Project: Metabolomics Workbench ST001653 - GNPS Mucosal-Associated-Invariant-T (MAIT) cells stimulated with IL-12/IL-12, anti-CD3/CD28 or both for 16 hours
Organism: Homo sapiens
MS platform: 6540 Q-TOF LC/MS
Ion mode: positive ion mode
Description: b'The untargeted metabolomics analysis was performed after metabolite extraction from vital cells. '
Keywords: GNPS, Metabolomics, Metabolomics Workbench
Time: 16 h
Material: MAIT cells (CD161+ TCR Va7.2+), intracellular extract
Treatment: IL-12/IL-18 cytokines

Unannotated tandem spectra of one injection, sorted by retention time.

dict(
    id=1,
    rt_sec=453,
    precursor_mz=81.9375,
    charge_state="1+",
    data=[(81.937,100),(75.935,71),(68.892,4),(66.002,15)]
)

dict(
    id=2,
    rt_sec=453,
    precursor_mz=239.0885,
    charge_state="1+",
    data=[(230.980,17),(226.116,4),(204.018,56),(163.812,2),(152.942,7),(152.894,87),(150.834,24),(85.010,3),(84.959,100)]
)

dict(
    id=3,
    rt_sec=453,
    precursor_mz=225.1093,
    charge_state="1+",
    data=[(191.161,23),(178.808,16),(151.076,5),(138.961,44),(138.062,17),(114.944,13),(84.986,5),(84.958,38),(83.117,7),(83.103,13),(83.083,100)]
)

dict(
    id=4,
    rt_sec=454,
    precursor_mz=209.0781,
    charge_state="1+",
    data=[(192.108,15),(172.931,31),(168.945,5),(168.905,45),(154.067,8),(154.037,42),(152.977,72),(150.932,22),(150.911,94),(150.188,8),(149.907,16),(136.131,32),(132.915,73),(122.992,13),(122.969,100),(98.040,13),(84.957,30),(72.936,43)]
)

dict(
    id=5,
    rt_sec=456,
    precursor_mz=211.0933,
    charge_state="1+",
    data=[(182.990,3),(182.972,5),(182.934,45),(170.814,1),(153.072,3),(139.015,2),(138.999,5),(138.962,59),(137.159,3),(137.135,5),(137.104,51),(131.935,14),(120.971,2),(105.905,3),(97.017,5),(96.961,100)]
)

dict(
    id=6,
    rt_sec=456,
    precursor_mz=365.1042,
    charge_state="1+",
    data=[(330.859,38),(299.979,6),(254.721,18),(250.799,5),(246.818,12),(240.897,4),(196.094,2),(84.958,36),(75.105,5),(72.081,100)]
)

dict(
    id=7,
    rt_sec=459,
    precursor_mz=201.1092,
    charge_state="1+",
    data=[(181.830,3),(179.963,1),(137.050,1),(137.027,8),(124.937,4),(118.108,2),(118.067,24),(116.010,1),(115.978,15),(112.110,11),(103.093,9),(102.090,100),(62.084,3),(62.060,37)]
)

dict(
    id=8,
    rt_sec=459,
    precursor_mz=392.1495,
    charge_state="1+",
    data=[(386.094,5),(377.204,66),(365.091,37),(338.081,35),(337.831,30),(331.746,20),(318.798,100),(311.989,25),(303.261,19),(302.802,46),(207.986,4),(185.189,12),(177.118,2),(177.060,70),(162.018,28),(152.091,5),(152.055,74),(69.072,4),(69.057,10),(69.035,82)]
)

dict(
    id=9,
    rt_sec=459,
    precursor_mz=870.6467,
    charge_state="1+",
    data=[(854.817,12),(828.284,6),(813.584,7),(805.792,22),(804.882,6),(804.824,45),(790.241,5),(790.116,100),(782.535,15),(775.050,22),(774.807,8),(690.226,8),(667.550,5),(666.757,11),(559.830,6),(506.176,3),(82.939,9)]
)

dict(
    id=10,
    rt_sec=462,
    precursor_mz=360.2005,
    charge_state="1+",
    data=[(354.690,37),(298.021,70),(288.856,30),(284.729,17),(283.106,41),(278.828,52),(272.306,42),(271.820,73),(262.893,30),(261.114,68),(260.259,23),(260.113,100),(220.082,76),(203.056,42),(186.110,24),(170.926,54),(159.025,18),(102.088,68),(99.060,34),(97.944,29),(85.065,44),(83.085,60)]
)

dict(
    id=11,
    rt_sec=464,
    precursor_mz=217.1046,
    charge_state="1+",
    data=[(217.105,100),(202.115,7),(201.140,46),(200.986,4),(200.925,82),(198.928,38),(183.064,31),(174.930,13),(142.991,25),(136.931,92),(135.866,36),(107.873,5),(85.120,28),(84.996,4),(84.958,58),(83.047,3),(76.111,2),(76.074,39)]
)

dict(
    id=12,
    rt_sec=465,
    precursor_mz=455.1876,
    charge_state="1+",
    data=[(455.181,36),(442.746,10),(440.076,17),(421.810,39),(394.315,3),(394.227,31),(384.081,10),(383.966,8),(382.181,4),(382.098,100),(349.745,14),(348.958,4),(203.048,18),(177.063,40)]
)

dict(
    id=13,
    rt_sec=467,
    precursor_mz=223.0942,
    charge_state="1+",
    data=[(215.138,7),(213.206,4),(206.057,12),(156.151,4),(156.089,59),(149.023,30),(143.934,54),(138.969,20),(137.984,9),(137.965,40),(136.985,3),(136.932,40),(133.910,24),(122.096,15),(119.044,54),(97.992,3),(97.943,48),(96.961,38),(93.975,51),(88.970,7),(88.951,44),(84.960,100)]
)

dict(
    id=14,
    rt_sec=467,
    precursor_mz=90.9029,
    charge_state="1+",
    data=[(79.042,32),(60.986,100)]
)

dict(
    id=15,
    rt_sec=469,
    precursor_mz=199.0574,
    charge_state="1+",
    data=[(199.055,17),(182.099,10),(146.106,5),(136.933,4),(134.980,3),(129.013,1),(128.973,2),(128.928,40),(113.963,29),(111.890,11),(102.947,9),(102.134,2),(102.090,100),(96.962,28),(72.980,1),(72.937,19),(62.092,1),(62.083,2),(62.060,22)]
)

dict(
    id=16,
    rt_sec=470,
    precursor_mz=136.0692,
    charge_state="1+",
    data=[(121.087,100),(121.038,98),(119.160,18),(119.092,2),(119.033,93),(114.969,12),(105.068,23),(81.966,4),(81.937,56)]
)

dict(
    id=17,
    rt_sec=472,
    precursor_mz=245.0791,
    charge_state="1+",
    data=[(230.173,29),(200.038,61),(195.043,4),(195.009,12),(194.971,92),(188.931,5),(188.905,35),(172.939,99),(172.892,17),(172.859,93),(144.015,4),(143.960,89),(136.931,72),(136.099,8),(136.059,100),(127.083,5),(95.084,70),(92.948,7),(92.928,31),(84.959,54)]
)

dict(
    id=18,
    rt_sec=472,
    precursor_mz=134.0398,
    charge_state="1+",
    data=[(102.011,33),(93.927,6),(93.048,3),(93.014,40),(92.942,2),(92.901,70),(88.012,8),(80.061,4),(80.049,14),(79.977,3),(79.943,40),(77.035,4),(77.025,4),(76.997,58),(75.066,1),(75.003,100),(60.987,16)]
)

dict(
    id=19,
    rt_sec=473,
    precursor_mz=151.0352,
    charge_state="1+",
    data=[(74.975,2),(74.932,24),(71.011,2),(70.995,9),(70.978,56),(68.984,93),(68.015,23),(66.976,2),(66.932,65),(66.066,5),(66.019,100),(61.016,4),(60.985,72)]
)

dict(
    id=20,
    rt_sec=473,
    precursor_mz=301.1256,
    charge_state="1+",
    data=[(301.126,100),(284.812,5),(284.788,13),(255.050,25),(245.908,9),(242.125,20),(235.211,6),(220.861,33),(189.922,3),(189.882,24),(186.882,30),(184.980,22),(136.060,30),(133.135,7),(84.958,50),(76.925,10)]
)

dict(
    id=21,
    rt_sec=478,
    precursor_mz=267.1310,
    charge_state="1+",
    data=[(267.130,100),(251.129,6),(250.909,12),(235.207,11),(228.852,5),(224.122,5),(210.916,4),(209.886,18),(207.834,12),(206.813,8),(198.840,1),(196.962,4),(167.011,1),(166.976,24),(162.912,11),(146.047,9),(135.966,23),(127.118,2),(127.085,22),(123.891,50),(117.906,9)]
)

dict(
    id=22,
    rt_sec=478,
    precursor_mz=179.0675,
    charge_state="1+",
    data=[(142.995,36),(139.997,6),(139.963,65),(139.004,4),(138.963,100),(136.932,15),(122.002,3),(121.958,50),(121.135,3),(121.119,9),(121.087,68),(121.001,4),(120.955,87),(99.958,4),(99.934,43),(98.936,51),(95.972,46),(84.082,39),(75.084,4),(72.935,65),(71.956,31),(60.985,20)]
)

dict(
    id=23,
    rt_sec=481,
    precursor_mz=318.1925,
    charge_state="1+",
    data=[(261.956,12),(260.868,27),(259.807,49),(231.081,5),(231.037,61),(211.755,11),(194.048,38),(163.158,16),(156.819,13),(155.973,49),(154.086,57),(137.121,4),(137.104,6),(137.059,100),(135.001,49),(98.971,28),(97.989,4),(97.965,34),(81.899,6)]
)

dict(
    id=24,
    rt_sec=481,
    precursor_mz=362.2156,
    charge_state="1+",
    data=[(362.218,77),(355.861,5),(355.812,37),(326.851,28),(320.077,3),(320.057,7),(316.837,39),(279.814,8),(274.987,9),(274.917,72),(250.925,3),(250.834,100),(209.055,3),(209.007,35),(189.852,6),(159.008,8),(158.975,55),(152.056,38),(85.025,5),(82.944,59),(81.069,37)]
)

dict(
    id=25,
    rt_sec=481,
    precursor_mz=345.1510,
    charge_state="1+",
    data=[(295.880,7),(287.798,4),(257.077,15),(241.897,11),(241.812,3),(226.823,4),(183.853,5),(167.994,19),(136.110,4),(136.061,100),(121.084,10)]
)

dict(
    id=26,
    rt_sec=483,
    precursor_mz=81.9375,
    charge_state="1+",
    data=[(81.936,100),(66.055,3),(65.965,36)]
)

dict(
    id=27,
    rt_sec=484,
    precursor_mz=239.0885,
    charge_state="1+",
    data=[(220.947,38),(219.933,11),(198.920,10),(197.763,7),(195.933,7),(195.871,100),(194.058,9),(180.006,86),(123.993,5),(123.974,6),(123.951,53),(116.116,5),(116.072,91),(108.043,89),(84.958,36),(82.065,17),(74.931,38)]
)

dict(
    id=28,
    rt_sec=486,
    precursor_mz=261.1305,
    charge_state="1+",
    data=[(261.129,100),(157.895,19),(155.067,18),(154.133,3),(154.084,41),(146.862,20),(132.097,26),(132.083,23),(113.904,12),(101.046,7),(101.033,9),(100.990,80),(86.094,41),(84.957,5),(82.063,63),(73.089,3),(73.064,30)]
)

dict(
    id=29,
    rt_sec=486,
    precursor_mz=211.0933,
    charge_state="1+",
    data=[(184.173,4),(184.075,17),(153.010,5),(152.978,70),(151.104,13),(142.014,9),(141.962,89),(138.914,2),(135.867,11),(131.978,2),(131.947,25),(127.145,3),(125.974,51),(120.948,32),(114.018,3),(113.963,100),(96.986,4),(96.960,40),(91.865,8),(90.902,68),(84.957,33),(70.955,40)]
)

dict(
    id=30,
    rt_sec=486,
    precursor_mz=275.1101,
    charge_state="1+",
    data=[(246.048,9),(228.967,54),(162.830,33),(160.863,50),(150.815,17),(145.068,7),(145.016,100),(132.050,7),(132.038,14)]
)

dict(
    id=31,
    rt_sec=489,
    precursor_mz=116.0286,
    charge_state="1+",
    data=[(78.078,4),(78.041,75),(72.937,12),(72.081,32),(70.097,7),(70.063,100),(61.012,6),(60.986,66)]
)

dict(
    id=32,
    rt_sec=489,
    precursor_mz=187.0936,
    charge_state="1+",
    data=[(148.967,32),(141.968,22),(139.036,10),(132.076,17),(118.125,5),(118.105,7),(118.064,100),(117.012,28),(110.882,15),(101.965,34),(100.113,28),(98.935,8),(62.927,32)]
)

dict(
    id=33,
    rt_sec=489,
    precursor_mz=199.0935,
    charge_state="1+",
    data=[(168.927,10),(161.024,3),(160.988,38),(141.083,2),(141.058,3),(141.022,39),(118.919,10),(116.974,20),(113.964,36),(104.969,2),(104.950,12),(102.136,3),(102.093,43),(97.900,8),(97.001,3),(96.961,33),(83.060,2),(83.035,23),(80.987,2),(80.972,4),(80.948,33),(62.060,100)]
)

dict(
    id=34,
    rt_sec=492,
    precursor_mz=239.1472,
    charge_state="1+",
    data=[(227.289,6),(222.952,20),(198.042,10),(195.836,4),(176.108,17),(172.858,28),(162.049,2),(162.006,9),(161.965,65),(146.856,7),(139.043,3),(138.982,100),(138.136,3),(138.088,92),(127.018,1),(127.002,2),(126.968,30),(89.059,29),(86.019,5),(84.120,3),(84.082,53)]
)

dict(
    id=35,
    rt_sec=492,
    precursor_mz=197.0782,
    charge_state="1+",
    data=[(179.940,27),(153.084,2),(153.058,4),(153.022,47),(143.947,3),(143.891,53),(138.917,9),(128.005,4),(127.978,26),(127.092,4),(120.952,12),(116.128,5),(113.963,24),(97.126,3),(97.003,4),(96.959,100),(87.960,23),(84.979,7),(84.960,27),(77.111,6),(72.974,3),(72.938,40)]
)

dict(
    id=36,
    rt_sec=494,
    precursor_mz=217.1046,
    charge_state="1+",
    data=[(217.103,100),(198.930,37),(177.959,84),(173.115,3),(173.048,55),(165.916,5),(159.026,21),(155.071,38),(137.123,2),(132.995,19),(99.000,17),(88.051,3),(88.019,46),(80.991,2),(80.971,6),(80.948,52),(66.984,11)]
)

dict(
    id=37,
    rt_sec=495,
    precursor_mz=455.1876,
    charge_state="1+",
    data=[(455.189,100),(442.955,13),(438.803,65),(399.736,11),(385.062,56),(381.847,13),(376.843,14),(369.845,15),(369.777,12),(369.327,40),(362.866,34),(344.773,7),(341.936,2),(341.850,28),(302.897,47),(253.252,9),(233.297,9),(201.120,26),(177.040,3),(177.012,26),(155.002,31),(73.958,5)]
)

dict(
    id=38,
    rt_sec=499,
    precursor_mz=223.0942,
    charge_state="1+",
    data=[(208.859,66),(184.882,56),(183.010,6),(182.996,5),(180.954,10),(180.908,100),(174.150,9),(152.195,8),(151.924,13),(149.075,5),(149.048,9),(149.023,61),(148.920,14),(134.161,5),(134.147,5),(134.126,14),(134.096,93),(134.072,6),(133.908,12),(121.030,52),(97.946,63),(96.962,35)]
)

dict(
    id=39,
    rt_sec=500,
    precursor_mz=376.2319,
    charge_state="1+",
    data=[(376.227,87),(359.071,10),(347.309,51),(340.876,45),(327.803,30),(322.871,36),(320.051,9),(319.162,19),(303.146,57),(303.043,6),(298.927,53),(288.795,95),(285.789,41),(272.845,40),(257.881,83),(208.976,35),(204.927,14),(204.900,66),(204.134,8),(204.085,100),(103.135,6)]
)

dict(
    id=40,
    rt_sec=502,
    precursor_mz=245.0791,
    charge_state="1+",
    data=[(200.094,9),(186.110,3),(186.084,14),(172.931,3),(144.914,8),(131.128,4),(113.911,10),(86.067,2),(86.032,34),(85.077,2),(85.028,100)]
)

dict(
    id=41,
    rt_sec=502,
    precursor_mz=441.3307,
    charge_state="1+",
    data=[(441.331,68),(433.168,7),(364.267,64),(363.867,21),(345.794,10),(341.238,66),(313.080,67),(296.825,4),(296.772,46),(230.924,31),(228.256,3),(228.219,31),(228.030,23),(227.781,4),(184.163,52),(140.142,100),(130.074,4),(130.050,39),(90.882,7)]
)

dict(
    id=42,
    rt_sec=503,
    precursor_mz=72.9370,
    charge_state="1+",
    data=[(62.100,100)]
)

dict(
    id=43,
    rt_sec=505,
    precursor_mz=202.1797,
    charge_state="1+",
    data=[(202.177,86),(199.141,5),(160.988,23),(158.837,8),(145.048,11),(122.965,33),(118.065,65),(115.977,10),(114.956,4),(102.089,100),(94.857,6),(85.088,6),(85.063,44),(84.999,3),(84.960,61),(78.971,12),(78.954,44)]
)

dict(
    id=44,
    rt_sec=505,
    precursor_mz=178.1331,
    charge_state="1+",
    data=[(178.132,100),(163.129,23),(160.939,5),(120.993,7),(120.953,76),(120.844,12),(98.935,26),(96.087,3),(95.974,17),(73.925,4),(72.936,17),(70.087,4),(70.064,36),(68.027,2),(68.013,7),(67.998,39)]
)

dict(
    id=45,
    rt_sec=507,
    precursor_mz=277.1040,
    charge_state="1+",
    data=[(277.101,9),(260.160,12),(241.951,3),(237.059,1),(236.989,6),(235.905,9),(233.138,2),(233.069,42),(232.734,3),(194.087,7),(189.099,4),(189.043,100),(181.945,5),(177.930,8),(145.016,39),(137.090,3),(137.078,8),(102.912,2),(100.998,4),(88.050,1),(87.997,26),(61.972,2)]
)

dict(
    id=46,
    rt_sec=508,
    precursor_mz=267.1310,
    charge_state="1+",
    data=[(267.130,100),(250.190,2),(250.124,43),(232.899,10),(222.911,18),(221.991,4),(221.172,5),(204.977,2),(204.934,6),(204.903,48),(167.088,2),(167.036,33),(120.108,2),(120.082,26),(114.919,29),(97.992,2),(97.966,32)]
)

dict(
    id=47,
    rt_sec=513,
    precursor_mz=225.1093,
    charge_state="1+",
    data=[(225.111,61),(206.937,32),(142.097,12),(121.080,2),(121.023,68),(112.981,34),(100.076,27),(90.993,9),(90.977,52),(69.977,5),(69.949,100)]
)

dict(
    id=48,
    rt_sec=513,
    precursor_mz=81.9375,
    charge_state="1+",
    data=[(82.087,8),(81.966,6),(81.937,100)]
)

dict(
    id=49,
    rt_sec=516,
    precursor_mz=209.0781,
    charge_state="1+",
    data=[(173.925,66),(168.991,11),(168.961,33),(156.996,2),(156.973,23),(153.020,2),(152.980,51),(136.073,27),(127.983,4),(127.955,39),(122.988,7),(122.967,28),(121.009,2),(120.992,3),(120.975,6),(120.952,49),(97.944,53),(92.970,29),(87.084,7),(87.044,100),(86.095,40),(85.904,3)]
)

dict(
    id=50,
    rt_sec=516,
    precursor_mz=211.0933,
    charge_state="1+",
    data=[(211.095,60),(184.793,4),(181.011,4),(180.978,36),(168.163,7),(168.135,32),(166.060,31),(152.983,27),(150.982,14),(138.968,9),(123.124,22),(105.055,4),(105.033,27),(96.969,3),(93.886,10),(85.008,6),(84.989,7),(84.958,100)]
)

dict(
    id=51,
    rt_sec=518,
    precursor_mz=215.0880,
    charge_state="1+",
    data=[(215.086,52),(198.969,6),(198.928,47),(153.046,28),(128.162,11),(124.942,75),(116.136,8),(116.106,87),(101.948,48),(99.080,37),(98.003,10),(97.959,100),(85.015,56),(68.930,5)]
)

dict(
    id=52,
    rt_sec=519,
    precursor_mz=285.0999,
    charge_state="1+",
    data=[(238.884,34),(227.947,7),(227.885,100),(221.840,49),(212.989,29),(174.072,7),(173.971,31),(172.937,4),(172.903,7),(172.861,99),(163.999,56),(141.883,44),(121.083,17),(88.076,60),(84.958,24),(84.117,13)]
)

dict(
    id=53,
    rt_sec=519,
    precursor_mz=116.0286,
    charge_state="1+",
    data=[(87.095,13),(76.997,88),(72.935,58),(70.067,49),(69.974,6),(69.962,8),(69.948,23),(69.934,100),(68.974,13),(68.965,35),(60.985,33)]
)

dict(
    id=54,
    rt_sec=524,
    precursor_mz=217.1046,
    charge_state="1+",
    data=[(217.103,26),(214.824,5),(193.066,6),(183.877,1),(165.080,9),(136.998,2),(136.932,100),(132.969,2),(132.937,27),(122.022,5),(100.020,14),(95.077,2),(95.063,3),(90.054,10),(84.958,6),(84.109,2),(84.079,11),(82.061,1)]
)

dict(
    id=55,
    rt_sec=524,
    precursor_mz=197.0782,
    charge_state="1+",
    data=[(162.016,7),(161.979,65),(140.967,9),(139.098,10),(139.075,59),(137.096,47),(124.968,48),(111.021,3),(110.996,8),(110.974,77),(96.960,67),(84.977,19),(84.959,100),(84.078,49)]
)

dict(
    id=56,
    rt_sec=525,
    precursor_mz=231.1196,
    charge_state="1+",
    data=[(231.120,81),(216.971,8),(215.179,7),(204.873,78),(191.931,26),(182.935,52),(180.968,11),(180.914,100),(160.917,9),(160.894,20),(160.868,97),(156.904,19),(156.890,39),(145.047,3),(130.064,57),(122.079,7),(122.048,51),(120.085,14),(98.939,4),(84.960,32),(74.932,8)]
)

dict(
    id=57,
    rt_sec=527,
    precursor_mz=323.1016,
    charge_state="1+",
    data=[(319.180,14),(308.794,9),(307.305,9),(289.899,9),(280.101,11),(277.984,6),(277.283,4),(277.095,48),(266.885,9),(244.832,21),(234.069,15),(232.989,19),(193.830,9),(189.043,100),(173.010,9),(170.866,12),(167.993,10),(166.084,32),(145.052,3),(145.017,45),(126.082,4),(126.050,23)]
)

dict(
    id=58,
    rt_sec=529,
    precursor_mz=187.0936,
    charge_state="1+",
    data=[(142.006,5),(141.982,29),(125.092,30),(121.004,4),(120.954,100),(113.982,8),(113.970,12),(109.023,53),(102.953,23),(99.084,14),(98.058,7),(88.000,3),(87.959,57)]
)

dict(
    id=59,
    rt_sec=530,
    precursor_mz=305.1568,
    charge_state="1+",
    data=[(305.159,35),(288.785,60),(286.859,9),(286.839,15),(269.733,21),(268.084,3),(268.036,44),(263.953,7),(262.177,38),(242.134,64),(238.795,18),(227.843,49),(202.872,22),(173.044,13),(173.017,49),(166.131,16),(162.022,5),(157.105,24),(116.964,10),(105.873,9),(84.070,3),(84.043,100)]
)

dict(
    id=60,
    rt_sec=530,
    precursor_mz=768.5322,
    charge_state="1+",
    data=[(768.529,100),(753.622,4),(753.572,7),(708.027,8),(703.247,3),(688.558,31),(677.712,21),(655.729,6),(644.728,33),(618.742,5),(618.686,24),(615.388,6),(533.928,6),(498.821,16),(471.089,7),(117.091,7),(80.986,2),(80.948,23)]
)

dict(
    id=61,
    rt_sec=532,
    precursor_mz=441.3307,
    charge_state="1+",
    data=[(441.328,73),(424.696,11),(401.298,47),(399.418,11),(374.357,80),(368.721,10),(351.120,5),(351.057,62),(345.315,18),(334.845,7),(332.868,10),(329.861,5),(318.804,71),(282.029,12),(258.164,6),(227.102,31),(152.090,5),(152.057,37),(102.130,4),(102.090,100),(90.015,41),(82.943,40)]
)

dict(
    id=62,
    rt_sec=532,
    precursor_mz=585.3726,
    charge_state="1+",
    data=[(585.371,100),(545.722,16),(522.900,9),(484.754,6),(479.727,12),(430.826,3),(386.124,6),(385.796,7),(385.265,18),(373.855,15),(366.839,3),(356.757,8),(331.871,3),(285.183,13),(284.185,39),(237.836,4),(185.168,20),(184.874,2),(184.229,4),(184.169,73),(128.106,5),(84.890,3)]
)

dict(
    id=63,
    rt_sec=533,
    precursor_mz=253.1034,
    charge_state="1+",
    data=[(239.147,23),(224.974,87),(223.090,27),(209.201,5),(209.165,36),(196.075,14),(139.045,3),(139.006,46),(97.028,78),(95.089,3),(95.049,70),(89.098,5),(89.057,78),(87.071,7),(87.046,100),(84.960,43),(78.023,16)]
)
